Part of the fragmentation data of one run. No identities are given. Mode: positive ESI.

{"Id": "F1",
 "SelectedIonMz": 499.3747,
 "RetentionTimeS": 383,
 "mass": [91.0529,467.3452,467.3781,481.3746,499.3804],
 "intensity": [699,1742,540,1288,10000]}

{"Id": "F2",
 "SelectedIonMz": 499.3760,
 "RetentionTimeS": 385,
 "mass": [165.0907,332.1849,409.3061,467.3579,499.3707],
 "intensity": [1322,745,1250,3052,10000]}

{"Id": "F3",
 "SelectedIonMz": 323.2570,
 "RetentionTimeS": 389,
 "mass": [124.0864,295.1652,323.2582],
 "intensity": [1349,1302,10000]}

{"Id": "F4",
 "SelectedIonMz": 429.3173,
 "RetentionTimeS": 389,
 "mass": [249.1886,325.8066,328.0892,399.7505,429.3180],
 "intensity": [1177,726,843,1020,10000]}

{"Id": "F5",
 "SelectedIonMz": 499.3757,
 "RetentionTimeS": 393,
 "mass": [467.3393,492.4309,499.3818],
 "intensity": [3923,608,10000]}

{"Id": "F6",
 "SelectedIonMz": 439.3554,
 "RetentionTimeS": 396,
 "mass": [107.0872,119.0866,121.1039,125.1049,135.1192,173.1277,189.1642,199.1494,207.1736,231.1684,253.1900,293.2251,313.2173,327.2652,329.2570,393.8463,396.0231,397.3852,439.3571],
 "intensity": [1231,915,815,283,433,948,1098,782,599,632,848,682,732,316,566,482,200,216,10000]}

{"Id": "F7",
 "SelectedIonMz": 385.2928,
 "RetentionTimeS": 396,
 "mass": [203.1870,296.0813,312.0573,381.3963,385.2901],
 "intensity": [1039,1602,1017,801,10000]}

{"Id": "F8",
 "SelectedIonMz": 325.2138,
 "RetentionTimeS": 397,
 "mass": [139.9849,162.1387,325.2159],
 "intensity": [1823,2222,10000]}

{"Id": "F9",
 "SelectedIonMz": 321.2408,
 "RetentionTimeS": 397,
 "mass": [214.1299,280.1656,321.2425],
 "intensity": [1584,1338,10000]}

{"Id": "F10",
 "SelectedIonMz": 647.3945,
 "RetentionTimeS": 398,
 "mass": [105.0684,107.0934,145.0278,175.1466,177.0593,195.0630,209.2649,210.0335,239.1893,409.2971,435.3252,453.3289],
 "intensity": [2959,3137,2249,5679,3728,8105,533,1124,1598,5269,10000,3313]}

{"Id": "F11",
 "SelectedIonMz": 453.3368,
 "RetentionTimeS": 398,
 "mass": [107.0852,133.8651,159.1153,177.1662,187.1518,189.1615,217.1602,219.1716,226.1693,227.1795,233.1920,237.1583,263.1847,301.2192,313.2139,327.2293,393.2864,407.3264,425.3271,435.3214,436.3360,453.3402],
 "intensity": [1801,1704,1801,3120,1832,964,1543,1897,1158,2090,1383,868,2476,2766,1608,1254,997,1350,1318,4888,964,10000]}

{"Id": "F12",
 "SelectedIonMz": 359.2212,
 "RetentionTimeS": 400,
 "mass": [137.1303,161.0648,233.1175,233.1558,261.1415,267.1769,281.2051,284.2872,285.1862,285.2130,286.3254,287.1603,301.1764,302.1812,303.1945,330.2212,356.1396],
 "intensity": [1801,1610,10000,2338,5095,3794,2260,536,1839,1495,1571,2069,1993,1686,2682,1341,920]}

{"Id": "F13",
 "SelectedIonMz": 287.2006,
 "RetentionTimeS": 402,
 "mass": [131.0495,143.0880,149.0598,157.0630,161.0574,163.0748,165.0885,171.0833,171.1198,177.0914,191.1066,191.1396,192.1155,199.1132,202.0954,203.1013,205.1219,217.1228,231.1349,245.1543,269.1884,287.2022],
 "intensity": [207,146,709,330,254,1244,256,199,267,144,6592,212,277,148,154,233,7046,6460,603,999,169,10000]}

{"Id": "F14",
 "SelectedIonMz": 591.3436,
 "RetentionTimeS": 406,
 "mass": [230.1505,307.1637,308.1603],
 "intensity": [1045,10000,515]}

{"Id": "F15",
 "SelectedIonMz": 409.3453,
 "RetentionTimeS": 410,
 "mass": [105.0867,135.1353,147.1156,177.1609,189.1642,191.1803,201.1603,201.8065,203.1729,205.1555,208.0788,271.2370,355.3704],
 "intensity": [2925,1981,1698,1886,1368,10000,1650,896,1886,2075,2216,2358,1981]}

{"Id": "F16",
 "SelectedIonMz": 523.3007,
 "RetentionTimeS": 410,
 "mass": [191.1015,323.8397,327.1896,354.1872,355.1831,357.7842,523.3026],
 "intensity": [3765,1093,2186,2429,1700,526,10000]}

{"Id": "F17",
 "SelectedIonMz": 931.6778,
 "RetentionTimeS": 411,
 "mass": [180.8390,459.2904,477.3302,478.3460,478.4147,479.1107,479.3369,495.3329,931.6696],
 "intensity": [424,465,10000,930,793,438,438,643,1737]}

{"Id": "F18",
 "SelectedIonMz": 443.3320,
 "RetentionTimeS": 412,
 "mass": [147.0407,161.1300,165.1801,192.1835,232.1273,292.1772,343.3021,395.3148,425.3388,440.1475,443.3355],
 "intensity": [1326,2294,2473,1362,1255,1003,2258,1219,538,932,10000]}

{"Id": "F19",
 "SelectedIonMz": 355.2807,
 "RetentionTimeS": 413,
 "mass": [99.0638,99.1212,290.2571,355.2816],
 "intensity": [1312,288,720,10000]}

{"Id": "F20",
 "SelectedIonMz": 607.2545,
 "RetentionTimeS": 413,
 "mass": [305.1110,389.1702,400.1635,417.1660,418.2143,429.2013,432.1924,441.1739,446.2162,448.1789,459.1795,463.2011,474.2060,475.2052,487.2075,519.2087,519.2394,533.2136,533.4156,547.2379,570.0005,607.2524],
 "intensity": [358,374,246,263,251,280,257,324,793,274,363,291,268,1224,291,374,1023,369,240,1387,319,10000]}

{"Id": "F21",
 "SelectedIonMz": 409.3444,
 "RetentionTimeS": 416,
 "mass": [123.1246,161.1347,175.1497,179.1450,189.1608,201.1596,243.2175,255.2145,257.2160,281.2305,311.2455,391.3397,409.3395],
 "intensity": [912,1111,754,1151,1052,1012,793,2301,1091,873,516,814,10000]}

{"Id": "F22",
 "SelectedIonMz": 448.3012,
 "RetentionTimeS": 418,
 "mass": [179.0967,191.1085,199.1090,205.1259,287.1968,288.2306,288.9026,299.1628,428.0800,448.2991],
 "intensity": [1098,4629,1432,1122,10000,740,430,1050,955,1265]}

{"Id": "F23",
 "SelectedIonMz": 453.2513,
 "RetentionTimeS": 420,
 "mass": [97.0987,179.1929,184.9735,197.0585,207.1786,281.1837,307.3507,309.1898,407.2569],
 "intensity": [869,1189,435,1006,1144,709,618,3431,10000]}

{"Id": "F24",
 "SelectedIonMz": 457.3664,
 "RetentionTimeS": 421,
 "mass": [111.0795,133.1068,147.1178,163.1093,179.1506,187.1487,189.1647,191.1801,203.1725,205.1922,213.1619,219.2064,231.2089,249.1850,337.2694,369.2871,393.3525,411.3675,421.3504,439.3499,439.4092,440.3474],
 "intensity": [2676,2209,3431,1745,3431,3257,6397,10000,2559,2441,2732,1977,4883,3314,3314,640,2441,7096,1512,9539,2385,2559]}

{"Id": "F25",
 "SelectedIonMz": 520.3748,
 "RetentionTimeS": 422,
 "mass": [473.9028,479.2931,479.3528,479.5586,480.1334,480.2467,480.3427,480.7957,497.3521,497.6004],
 "intensity": [1017,414,10000,772,320,490,1074,320,603,226]}

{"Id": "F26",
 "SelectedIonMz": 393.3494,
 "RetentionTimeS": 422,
 "mass": [93.0709,95.0858,109.0980,119.0885,135.1305,156.1374,175.1421,189.1611,190.8573,203.1797,205.1922,217.1890,225.1629,227.1775,309.2536,309.2851,365.3589,383.6702,393.3453],
 "intensity": [1506,2212,1699,1603,1250,2051,1346,1315,417,6826,1635,1315,3044,1635,1218,801,930,513,10000]}

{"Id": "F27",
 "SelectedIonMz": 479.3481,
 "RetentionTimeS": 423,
 "mass": [175.1501],
 "intensity": [10000]}

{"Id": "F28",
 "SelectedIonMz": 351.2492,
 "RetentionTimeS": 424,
 "mass": [163.6888,277.1057,305.6739],
 "intensity": [9091,10000,2727]}

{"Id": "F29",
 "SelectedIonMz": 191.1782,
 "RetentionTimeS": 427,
 "mass": [95.0994,97.0988,107.0869,108.9029,111.1193,119.0863,121.0997,135.1130,191.1759],
 "intensity": [529,350,170,300,1219,599,1438,1109,10000]}

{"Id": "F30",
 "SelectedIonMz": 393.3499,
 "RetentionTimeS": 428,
 "mass": [119.0820,159.1199,187.1450,188.1562,189.1637,193.1933,203.1793,205.1864,213.1560,217.2006,227.1864,241.1944,309.2570,375.3360,390.0748,393.3525],
 "intensity": [2155,2087,3333,2222,1919,370,10000,1414,1785,1785,2122,1818,1785,471,1414,6904]}

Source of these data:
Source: Rosmarinus officinalis
MS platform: Maxis II qTOF
Study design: 3D molecular cartography of a rosemary plant, mapping metabolite distribution across plant zones and organs (leaf, stem, flower). Samples were taken from numbered zones of one plant, with solvent blanks included.
Material: leaf
Setting: plant zone 9
Method: Maxis II qTOF
Study: Rosmarinus officinalis - Rosemary plant - 3D molecular cartography
